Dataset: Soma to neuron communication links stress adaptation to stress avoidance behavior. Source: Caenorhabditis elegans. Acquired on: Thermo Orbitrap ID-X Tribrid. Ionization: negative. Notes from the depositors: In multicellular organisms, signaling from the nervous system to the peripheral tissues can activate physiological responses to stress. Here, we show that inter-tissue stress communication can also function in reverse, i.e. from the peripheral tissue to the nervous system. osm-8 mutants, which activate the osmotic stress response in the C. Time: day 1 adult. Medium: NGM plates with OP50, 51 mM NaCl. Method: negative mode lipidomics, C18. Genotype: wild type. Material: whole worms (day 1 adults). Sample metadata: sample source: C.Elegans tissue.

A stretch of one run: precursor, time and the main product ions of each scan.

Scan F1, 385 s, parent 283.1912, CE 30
Top, >60% | 283.264
Low, <5% | 283.199, 283.329, 283.346

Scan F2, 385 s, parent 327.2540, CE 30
Top, >60% | 327.256
High, 25-60% | 59.014, 87.008, 186.814
Mid, 5-25% | 113.976, 212.181, 268.717, 287.041

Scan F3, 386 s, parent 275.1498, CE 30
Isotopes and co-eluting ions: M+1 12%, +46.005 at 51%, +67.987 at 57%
Top, >60% | 59.014, 275.152
High, 25-60% | 65.066, 99.045, 223.120

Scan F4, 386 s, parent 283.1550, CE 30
Top, >60% | 283.264
Low, <5% | 283.198, 283.346

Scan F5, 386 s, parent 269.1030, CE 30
Top, >60% | 64.969, 78.098, 111.043, 143.073, 232.156

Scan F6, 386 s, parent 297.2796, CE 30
Top, >60% | 297.281
Mid, 5-25% | 244.258

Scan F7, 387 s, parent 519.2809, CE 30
Top, >60% | 59.014, 61.988, 97.066
High, 25-60% | 87.009, 136.018, 254.309, 305.118

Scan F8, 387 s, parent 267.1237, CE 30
Top, >60% | 66.973, 106.004, 243.888

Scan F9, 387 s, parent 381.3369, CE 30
Top, >60% | 381.341
Mid, 5-25% | 56.330, 116.065, 197.842

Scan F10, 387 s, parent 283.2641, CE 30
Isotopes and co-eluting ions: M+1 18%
Top, >60% | 283.264
Low, <5% | 283.199, 283.347

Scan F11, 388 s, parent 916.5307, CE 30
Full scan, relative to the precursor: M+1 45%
Top, >60% | 141.017
Mid, 5-25% | 131.898, 136.158, 354.312, 363.302, 516.916

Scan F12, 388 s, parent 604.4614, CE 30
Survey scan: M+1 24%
Top, >60% | 604.462
Mid, 5-25% | 78.599, 79.802, 133.570, 286.476, 299.700

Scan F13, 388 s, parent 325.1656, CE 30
Top, >60% | 50.351, 279.540

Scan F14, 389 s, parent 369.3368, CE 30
Top, >60% | 369.342
Mid, 5-25% | 59.014, 99.009, 116.971, 268.859, 323.333, 351.294, 358.933

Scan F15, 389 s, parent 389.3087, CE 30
Top, >60% | 59.014
Mid, 5-25% | 87.008, 87.100, 113.061

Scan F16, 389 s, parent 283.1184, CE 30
Top, >60% | 283.264
Low, <5% | 282.252, 283.198, 283.346

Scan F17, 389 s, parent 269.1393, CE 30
Top, >60% | 219.990, 269.141

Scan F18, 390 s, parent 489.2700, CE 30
Top, >60% | 59.014
High, 25-60% | 83.050, 97.066, 143.072, 284.708, 354.146

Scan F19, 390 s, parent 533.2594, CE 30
Top, >60% | 59.014
High, 25-60% | 57.035, 66.086, 97.066, 161.185

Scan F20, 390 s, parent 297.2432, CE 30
Top, >60% | 297.244
Low, <5% | 145.079

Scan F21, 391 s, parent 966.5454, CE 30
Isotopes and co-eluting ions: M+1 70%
Top, >60% | 141.017
Mid, 5-25% | 301.218

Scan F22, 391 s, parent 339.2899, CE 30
Top, >60% | 339.288
Mid, 5-25% | 57.933, 163.937

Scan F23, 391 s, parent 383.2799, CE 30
Top, >60% | 59.014, 87.009, 383.278
High, 25-60% | 69.897, 74.887, 82.903, 217.061, 303.041, 350.708

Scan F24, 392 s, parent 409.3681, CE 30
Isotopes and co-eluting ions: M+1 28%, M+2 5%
Top, >60% | 409.369
Low, <5% | 409.225

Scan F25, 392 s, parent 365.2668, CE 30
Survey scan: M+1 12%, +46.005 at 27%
Top, >60% | 283.263
Mid, 5-25% | 59.014, 70.041, 365.266

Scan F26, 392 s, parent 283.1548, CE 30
Top, >60% | 283.264
Low, <5% | 283.197, 283.347

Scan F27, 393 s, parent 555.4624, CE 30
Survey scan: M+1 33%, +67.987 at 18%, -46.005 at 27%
Top, >60% | 555.464
Low, <5% | 59.014, 89.954, 128.919, 414.485

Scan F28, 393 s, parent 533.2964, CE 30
Top, >60% | 59.014, 75.101, 211.171, 267.256, 313.708, 446.427, 448.453

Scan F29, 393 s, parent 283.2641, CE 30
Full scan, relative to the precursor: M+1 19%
Top, >60% | 283.264
Low, <5% | 283.197, 283.347

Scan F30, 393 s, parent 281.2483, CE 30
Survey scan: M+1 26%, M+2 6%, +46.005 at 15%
Top, >60% | 281.249
Low, <5% | 186.832

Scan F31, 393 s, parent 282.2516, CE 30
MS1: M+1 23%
Top, >60% | 282.251
Mid, 5-25% | 83.050

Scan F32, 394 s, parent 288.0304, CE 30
Top, >60% | 59.014
Mid, 5-25% | 185.963, 203.973, 227.973

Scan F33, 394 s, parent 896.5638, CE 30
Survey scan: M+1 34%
Top, >60% | 281.247
High, 25-60% | 315.197
Mid, 5-25% | 99.704, 155.608

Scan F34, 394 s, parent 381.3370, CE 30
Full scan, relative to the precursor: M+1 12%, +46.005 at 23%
Top, >60% | 381.340
Mid, 5-25% | 56.743, 62.209, 101.717, 109.547, 134.088, 217.392, 228.801, 297.479

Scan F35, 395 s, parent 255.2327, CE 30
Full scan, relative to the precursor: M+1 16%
Top, >60% | 255.232
Low, <5% | 87.009

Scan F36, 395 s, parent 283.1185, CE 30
Top, >60% | 283.264
Low, <5% | 282.253, 283.197

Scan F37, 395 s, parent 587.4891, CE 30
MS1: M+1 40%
Top, >60% | 62.122, 63.963, 236.307

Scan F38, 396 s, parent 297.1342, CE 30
Top, >60% | 297.244, 297.281
Mid, 5-25% | 297.173, 297.203

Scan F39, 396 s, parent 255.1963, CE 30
Top, >60% | 255.197
Mid, 5-25% | 77.051

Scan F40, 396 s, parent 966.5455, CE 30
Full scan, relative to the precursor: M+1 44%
Top, >60% | 141.017
Mid, 5-25% | 722.020
Low, <5% | 638.523, 778.640

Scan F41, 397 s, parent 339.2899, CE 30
Top, >60% | 339.288
Mid, 5-25% | 50.934, 234.930, 307.720

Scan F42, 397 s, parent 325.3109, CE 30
Top, >60% | 325.315
Mid, 5-25% | 74.073, 81.082, 134.885

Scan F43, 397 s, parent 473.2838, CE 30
Top, >60% | 473.283
High, 25-60% | 59.014
Mid, 5-25% | 119.136, 194.013, 240.827, 279.030

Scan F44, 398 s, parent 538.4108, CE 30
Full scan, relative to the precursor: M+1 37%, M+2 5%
Top, >60% | 99.009

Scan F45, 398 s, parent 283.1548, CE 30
Top, >60% | 283.264
Low, <5% | 282.253, 283.197, 283.347

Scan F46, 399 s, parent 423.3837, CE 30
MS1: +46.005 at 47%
Top, >60% | 63.047, 277.093, 304.097

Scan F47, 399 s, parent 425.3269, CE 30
Top, >60% | 425.326
High, 25-60% | 121.052, 218.259

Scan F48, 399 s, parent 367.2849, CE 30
Top, >60% | 59.014, 323.257, 367.282

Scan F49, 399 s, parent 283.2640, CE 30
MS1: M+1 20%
Top, >60% | 283.264
Low, <5% | 239.202

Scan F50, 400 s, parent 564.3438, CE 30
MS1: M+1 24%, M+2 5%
Top, >60% | 564.344
Mid, 5-25% | 62.705
Low, <5% | 101.450, 192.733, 240.784, 539.297

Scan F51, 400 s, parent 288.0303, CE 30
Top, >60% | 59.014
Mid, 5-25% | 185.964, 203.973, 227.973, 228.981

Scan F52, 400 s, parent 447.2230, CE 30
Top, >60% | 59.014
High, 25-60% | 87.008, 97.066, 208.056

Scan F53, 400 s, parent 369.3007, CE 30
Top, >60% | 59.014, 130.960, 323.331, 351.289, 369.297
High, 25-60% | 100.886, 216.225

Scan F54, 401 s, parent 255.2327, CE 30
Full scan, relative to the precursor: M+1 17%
Top, >60% | 255.232
Low, <5% | 87.009

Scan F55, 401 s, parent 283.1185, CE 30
Top, >60% | 283.264
Low, <5% | 282.254, 283.197

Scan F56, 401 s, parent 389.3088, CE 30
Top, >60% | 59.014
Mid, 5-25% | 87.009, 113.115, 233.225

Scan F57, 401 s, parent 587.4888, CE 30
Top, >60% | 93.833, 99.677, 108.714, 112.379, 134.006, 160.282, 321.647, 380.235, 445.218

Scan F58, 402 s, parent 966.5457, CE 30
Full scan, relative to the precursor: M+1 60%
Top, >60% | 141.017
Mid, 5-25% | 301.216

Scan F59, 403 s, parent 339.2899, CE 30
Top, >60% | 339.287
Mid, 5-25% | 60.999, 315.381

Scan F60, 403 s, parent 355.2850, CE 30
Top, >60% | 59.014, 355.283
High, 25-60% | 87.008, 102.922, 162.867, 183.045, 276.998
